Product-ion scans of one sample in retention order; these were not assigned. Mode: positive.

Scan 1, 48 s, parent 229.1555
86.095 ... 90 / 111.077 ... 93 / 116.068 ... 212 / 117.062 ... 62 / 136.000 ... 78 / 138.090 ... 65 / 170.061 ... 62 / 173.106 ... 40 / 181.964 ... 90 / 183.137 ... 72 / 183.151 ... 75 / 184.090 ... 131 / 185.098 ... 96 / 199.127 ... 65 / 207.052 ... 72 / 212.092 ... 37 / 212.131 ... 65 / 215.020 ... 78 / 229.157 ... 999

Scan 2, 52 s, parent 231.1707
80.948 ... 58 / 84.079 ... 48 / 86.096 ... 84 / 101.090 ... 41 / 117.063 ... 79 / 129.100 ... 43 / 132.098 ... 103 / 133.105 ... 50 / 150.948 ... 70 / 155.102 ... 60 / 176.156 ... 60 / 178.928 ... 58 / 185.101 ... 74 / 185.164 ... 216 / 207.161 ... 67 / 208.958 ... 55 / 228.929 ... 50 / 231.172 ... 999

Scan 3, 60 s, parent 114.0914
91.947 ... 76 / 108.958 ... 195 / 114.093 ... 999

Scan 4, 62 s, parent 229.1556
86.094 ... 461 / 107.079 ... 77 / 107.958 ... 77 / 116.070 ... 999 / 117.078 ... 142 / 127.056 ... 59 / 134.987 ... 65 / 140.123 ... 62 / 145.020 ... 56 / 145.991 ... 44 / 156.070 ... 80 / 170.996 ... 44 / 181.951 ... 160 / 183.138 ... 80 / 186.116 ... 86 / 193.121 ... 50 / 197.047 ... 95 / 204.018 ... 47 / 204.967 ... 71 / 204.991 ... 53 / 224.093 ... 95 / 229.159 ... 538

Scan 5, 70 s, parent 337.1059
101.059 ... 52 / 175.038 ... 69 / 176.990 ... 59 / 201.007 ... 101 / 213.114 ... 90 / 223.207 ... 73 / 224.957 ... 76 / 231.113 ... 87 / 236.091 ... 59 / 242.151 ... 114 / 297.098 ... 66 / 301.224 ... 87 / 335.116 ... 97 / 335.156 ... 59 / 337.103 ... 999

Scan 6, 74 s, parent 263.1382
132.956 ... 47 / 169.086 ... 52 / 173.095 ... 36 / 179.173 ... 52 / 213.005 ... 61 / 214.976 ... 45 / 217.140 ... 27 / 226.125 ... 58 / 227.137 ... 58 / 246.110 ... 52 / 254.058 ... 72 / 255.001 ... 61 / 261.143 ... 85 / 263.141 ... 999

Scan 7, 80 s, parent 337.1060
151.094 ... 68 / 221.117 ... 56 / 222.119 ... 54 / 264.956 ... 59 / 271.060 ... 68 / 288.064 ... 71 / 294.926 ... 121 / 315.070 ... 34 / 318.099 ... 59 / 319.080 ... 51 / 319.129 ... 56 / 320.134 ... 56 / 331.221 ... 73 / 337.105 ... 999

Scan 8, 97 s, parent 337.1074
153.026 ... 50 / 171.106 ... 65 / 190.097 ... 46 / 235.021 ... 58 / 242.046 ... 77 / 248.916 ... 38 / 253.037 ... 43 / 257.945 ... 89 / 260.136 ... 60 / 279.091 ... 74 / 299.047 ... 58 / 337.107 ... 999

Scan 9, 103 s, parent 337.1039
84.957 ... 78 / 100.047 ... 64 / 155.073 ... 92 / 165.166 ... 96 / 173.999 ... 92 / 174.056 ... 120 / 175.073 ... 85 / 233.077 ... 64 / 249.119 ... 50 / 290.050 ... 89 / 305.151 ... 89 / 307.037 ... 81 / 318.107 ... 96 / 328.113 ... 71 / 335.166 ... 60 / 335.225 ... 67 / 337.104 ... 999

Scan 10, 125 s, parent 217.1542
107.993 ... 80 / 130.956 ... 102 / 155.971 ... 62 / 164.027 ... 99 / 171.135 ... 88 / 173.989 ... 113 / 185.033 ... 51 / 192.998 ... 73 / 200.024 ... 84 / 200.155 ... 99 / 204.056 ... 168 / 205.025 ... 132 / 215.127 ... 73 / 217.156 ... 999

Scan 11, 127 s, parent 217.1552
118.088 ... 108 / 122.056 ... 92 / 125.985 ... 83 / 150.987 ... 80 / 153.004 ... 51 / 158.119 ... 115 / 173.982 ... 67 / 174.867 ... 38 / 176.975 ... 92 / 188.972 ... 108 / 189.167 ... 124 / 217.154 ... 999

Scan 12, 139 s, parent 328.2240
120.080 ... 75 / 123.042 ... 63 / 127.007 ... 65 / 136.076 ... 63 / 166.085 ... 81 / 169.135 ... 211 / 185.166 ... 73 / 197.131 ... 179 / 211.148 ... 70 / 211.997 ... 68 / 213.161 ... 93 / 215.142 ... 828 / 221.066 ... 81 / 225.058 ... 75 / 229.156 ... 999 / 230.155 ... 118 / 243.173 ... 83 / 245.969 ... 116 / 251.017 ... 68 / 257.076 ... 63 / 262.120 ... 70 / 282.138 ... 65 / 299.132 ... 65 / 309.155 ... 91 / 309.196 ... 75 / 326.162 ... 88 / 326.193 ... 73 / 328.227 ... 740

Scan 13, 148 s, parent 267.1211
97.062 ... 87 / 105.069 ... 40 / 110.067 ... 68 / 118.037 ... 73 / 123.067 ... 33 / 127.097 ... 28 / 163.128 ... 50 / 165.139 ... 45 / 166.977 ... 50 / 174.063 ... 50 / 177.080 ... 61 / 182.005 ... 83 / 192.116 ... 66 / 193.128 ... 33 / 200.058 ... 87 / 209.108 ... 52 / 223.132 ... 57 / 238.109 ... 102 / 251.029 ... 57 / 267.122 ... 999

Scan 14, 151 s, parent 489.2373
86.094 ... 230 / 103.038 ... 102 / 111.077 ... 102 / 113.071 ... 141 / 157.067 ... 188 / 176.063 ... 107 / 179.113 ... 115 / 191.027 ... 115 / 191.069 ... 111 / 196.081 ... 107 / 206.092 ... 124 / 213.108 ... 102 / 214.104 ... 128 / 215.135 ... 107 / 231.053 ... 102 / 240.066 ... 115 / 251.123 ... 205 / 255.097 ... 184 / 273.140 ... 115 / 297.118 ... 295 / 341.085 ... 111 / 362.216 ... 115 / 397.301 ... 128 / 427.227 ... 115 / 430.069 ... 128 / 471.706 ... 132 / 487.216 ... 230 / 489.237 ... 999

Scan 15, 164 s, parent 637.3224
87.075 ... 45 / 136.073 ... 81 / 195.092 ... 91 / 208.103 ... 41 / 209.113 ... 97 / 210.116 ... 67 / 211.120 ... 129 / 221.145 ... 40 / 224.138 ... 75 / 225.140 ... 63 / 227.160 ... 49 / 239.157 ... 115 / 241.136 ... 54 / 269.128 ... 154 / 270.136 ... 71 / 271.142 ... 165 / 283.146 ... 45 / 284.148 ... 59 / 285.161 ... 199 / 286.170 ... 60 / 329.153 ... 91 / 343.167 ... 999 / 344.174 ... 930 / 345.179 ... 247 / 470.271 ... 45 / 512.191 ... 55 / 512.234 ... 49 / 637.322 ... 800

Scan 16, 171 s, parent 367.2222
83.048 ... 30 / 92.052 ... 26 / 97.067 ... 70 / 99.080 ... 50 / 110.057 ... 96 / 110.095 ... 79 / 111.079 ... 40 / 113.097 ... 29 / 126.091 ... 50 / 138.093 ... 145 / 154.119 ... 57 / 156.100 ... 34 / 164.073 ... 24 / 184.100 ... 109 / 184.133 ... 999 / 185.136 ... 69 / 186.134 ... 34 / 196.097 ... 48 / 200.129 ... 32 / 209.123 ... 27 / 212.058 ... 36 / 212.124 ... 31 / 226.130 ... 26 / 299.684 ... 25 / 304.156 ... 26 / 321.173 ... 34 / 349.268 ... 27 / 367.223 ... 234

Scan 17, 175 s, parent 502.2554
138.057 ... 127 / 138.090 ... 123 / 152.080 ... 135 / 170.065 ... 174 / 181.075 ... 119 / 184.104 ... 148 / 201.142 ... 190 / 205.135 ... 144 / 218.087 ... 131 / 227.116 ... 157 / 235.134 ... 262 / 238.025 ... 110 / 241.053 ... 195 / 251.117 ... 182 / 268.164 ... 110 / 272.122 ... 152 / 273.127 ... 288 / 284.141 ... 140 / 345.142 ... 597 / 355.160 ... 114 / 361.154 ... 114 / 375.147 ... 233 / 431.145 ... 114 / 435.189 ... 127 / 470.232 ... 999 / 470.315 ... 178 / 471.225 ... 262 / 471.260 ... 144

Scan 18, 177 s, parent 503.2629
83.049 ... 37 / 106.073 ... 36 / 116.074 ... 44 / 123.086 ... 40 / 138.053 ... 43 / 169.109 ... 39 / 216.161 ... 56 / 269.049 ... 36 / 272.131 ... 39 / 279.168 ... 36 / 301.110 ... 47 / 316.831 ... 50 / 327.133 ... 37 / 328.657 ... 40 / 353.123 ... 49 / 382.681 ... 50 / 399.137 ... 40 / 403.207 ... 44 / 403.263 ... 41 / 439.184 ... 41 / 447.136 ... 43 / 465.248 ... 43 / 473.238 ... 44 / 484.247 ... 39 / 500.253 ... 49 / 501.287 ... 50 / 501.360 ... 36 / 503.268 ... 999

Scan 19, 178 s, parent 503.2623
105.058 ... 93 / 110.025 ... 82 / 113.092 ... 97 / 120.084 ... 175 / 126.090 ... 93 / 136.077 ... 108 / 152.068 ... 112 / 156.082 ... 82 / 166.085 ... 101 / 169.079 ... 89 / 172.059 ... 93 / 191.128 ... 101 / 206.151 ... 119 / 214.086 ... 86 / 229.158 ... 86 / 274.064 ... 86 / 275.026 ... 89 / 285.134 ... 119 / 293.108 ... 86 / 312.072 ... 130 / 334.147 ... 130 / 343.106 ... 86 / 351.715 ... 93 / 357.173 ... 86 / 375.170 ... 149 / 381.670 ... 89 / 402.705 ... 101 / 503.268 ... 999

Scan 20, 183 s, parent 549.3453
122.096 ... 21 / 195.090 ... 18 / 197.105 ... 25 / 198.120 ... 36 / 208.109 ... 20 / 209.107 ... 30 / 210.125 ... 28 / 211.129 ... 18 / 212.130 ... 16 / 225.138 ... 58 / 227.158 ... 20 / 239.156 ... 55 / 240.168 ... 29 / 241.165 ... 19 / 256.125 ... 16 / 271.149 ... 30 / 285.161 ... 35 / 299.178 ... 312 / 300.184 ... 342 / 301.189 ... 106 / 379.224 ... 17 / 424.266 ... 64 / 425.272 ... 131 / 426.269 ... 30 / 523.251 ... 16 / 547.318 ... 18 / 547.367 ... 25 / 549.347 ... 999

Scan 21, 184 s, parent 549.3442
122.095 ... 13 / 164.070 ... 17 / 195.091 ... 23 / 196.094 ... 40 / 197.108 ... 31 / 209.113 ... 18 / 210.116 ... 20 / 211.120 ... 49 / 212.131 ... 26 / 225.144 ... 65 / 226.148 ... 31 / 227.151 ... 38 / 238.166 ... 16 / 239.157 ... 22 / 240.161 ... 26 / 241.174 ... 31 / 271.140 ... 26 / 285.161 ... 18 / 299.177 ... 241 / 300.185 ... 294 / 301.190 ... 66 / 302.185 ... 13 / 424.259 ... 60 / 425.265 ... 124 / 426.271 ... 47 / 427.275 ... 16 / 547.327 ... 16 / 549.345 ... 999

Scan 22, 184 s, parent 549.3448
126.093 ... 17 / 136.071 ... 18 / 164.069 ... 20 / 195.094 ... 19 / 197.109 ... 59 / 211.127 ... 15 / 212.133 ... 18 / 224.137 ... 19 / 225.141 ... 90 / 226.151 ... 35 / 227.154 ... 49 / 239.158 ... 16 / 241.173 ... 22 / 242.173 ... 26 / 255.182 ... 20 / 284.156 ... 15 / 299.178 ... 245 / 300.185 ... 362 / 301.188 ... 77 / 302.186 ... 19 / 390.335 ... 15 / 422.175 ... 20 / 424.260 ... 105 / 425.269 ... 149 / 426.276 ... 47 / 484.001 ... 17 / 547.340 ... 36 / 549.346 ... 999

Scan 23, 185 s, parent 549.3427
126.090 ... 107 / 197.102 ... 186 / 212.132 ... 103 / 219.026 ... 130 / 221.055 ... 122 / 226.151 ... 213 / 227.154 ... 103 / 240.098 ... 111 / 241.169 ... 111 / 251.095 ... 111 / 271.155 ... 158 / 272.146 ... 237 / 279.093 ... 103 / 286.170 ... 138 / 299.171 ... 517 / 300.182 ... 691 / 301.125 ... 103 / 301.189 ... 999 / 302.193 ... 154 / 340.083 ... 118 / 373.027 ... 126 / 408.242 ... 146 / 418.114 ... 103 / 425.272 ... 186 / 426.285 ... 221 / 546.168 ... 225 / 547.357 ... 158 / 549.345 ... 786

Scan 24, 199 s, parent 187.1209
98.977 ... 764 / 116.988 ... 793 / 130.943 ... 734 / 163.003 ... 587 / 164.039 ... 999 / 165.951 ... 529 / 181.019 ... 734

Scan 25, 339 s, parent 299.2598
81.070 ... 208 / 83.086 ... 196 / 95.085 ... 287 / 97.101 ... 223 / 107.087 ... 99 / 109.101 ... 137 / 111.119 ... 288 / 123.118 ... 355 / 125.134 ... 68 / 135.120 ... 91 / 137.133 ... 70 / 141.128 ... 670 / 147.117 ... 114 / 153.129 ... 98 / 155.107 ... 80 / 161.135 ... 153 / 179.145 ... 98 / 197.158 ... 88 / 199.171 ... 98 / 235.244 ... 94 / 245.227 ... 282 / 253.253 ... 731 / 254.260 ... 149 / 263.241 ... 260 / 264.244 ... 252 / 281.249 ... 380 / 282.253 ... 99 / 299.260 ... 999

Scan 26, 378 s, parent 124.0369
113.963 ... 112 / 124.038 ... 999

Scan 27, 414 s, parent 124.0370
90.947 ... 238 / 122.093 ... 273 / 124.036 ... 999

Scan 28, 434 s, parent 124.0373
107.075 ... 104 / 115.937 ... 110 / 124.037 ... 999

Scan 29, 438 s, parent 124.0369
107.059 ... 679 / 124.039 ... 999

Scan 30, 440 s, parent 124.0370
84.056 ... 140 / 124.039 ... 999

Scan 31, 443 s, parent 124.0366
74.934 ... 134 / 83.059 ... 179 / 124.035 ... 999

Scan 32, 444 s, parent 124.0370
83.061 ... 179 / 124.037 ... 999

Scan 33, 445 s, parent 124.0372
96.043 ... 422 / 124.037 ... 999

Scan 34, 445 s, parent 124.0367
122.971 ... 65 / 123.081 ... 151 / 124.037 ... 274 / 124.087 ... 999

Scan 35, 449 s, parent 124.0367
96.040 ... 203 / 117.958 ... 148 / 124.038 ... 999

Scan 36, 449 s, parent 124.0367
84.056 ... 171 / 124.035 ... 999

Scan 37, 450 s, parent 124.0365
83.058 ... 171 / 124.036 ... 999

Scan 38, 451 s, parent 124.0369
83.059 ... 394 / 124.038 ... 999

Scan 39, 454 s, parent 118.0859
76.933 ... 77 / 118.086 ... 999

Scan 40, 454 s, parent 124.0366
123.085 ... 130 / 123.205 ... 61 / 123.552 ... 42 / 124.040 ... 370 / 124.086 ... 999 / 124.410 ... 99

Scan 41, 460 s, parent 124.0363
123.089 ... 42 / 123.964 ... 56 / 124.038 ... 462 / 124.085 ... 999 / 124.144 ... 49

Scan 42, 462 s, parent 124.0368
108.054 ... 175 / 124.038 ... 999

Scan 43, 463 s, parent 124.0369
106.036 ... 999

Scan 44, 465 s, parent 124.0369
123.074 ... 30 / 123.091 ... 28 / 124.011 ... 32 / 124.035 ... 216 / 124.087 ... 999

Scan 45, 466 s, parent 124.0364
83.060 ... 159 / 124.037 ... 999

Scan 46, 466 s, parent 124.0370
83.070 ... 127 / 97.008 ... 160 / 119.955 ... 110 / 124.036 ... 999

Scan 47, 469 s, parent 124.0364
83.056 ... 190 / 124.035 ... 999

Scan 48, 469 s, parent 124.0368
83.061 ... 477 / 85.042 ... 186 / 94.029 ... 186 / 124.036 ... 999

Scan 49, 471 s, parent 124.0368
83.063 ... 830 / 124.035 ... 999

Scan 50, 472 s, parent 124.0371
123.090 ... 178 / 124.039 ... 223 / 124.088 ... 999

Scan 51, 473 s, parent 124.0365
123.090 ... 39 / 124.035 ... 130 / 124.086 ... 999
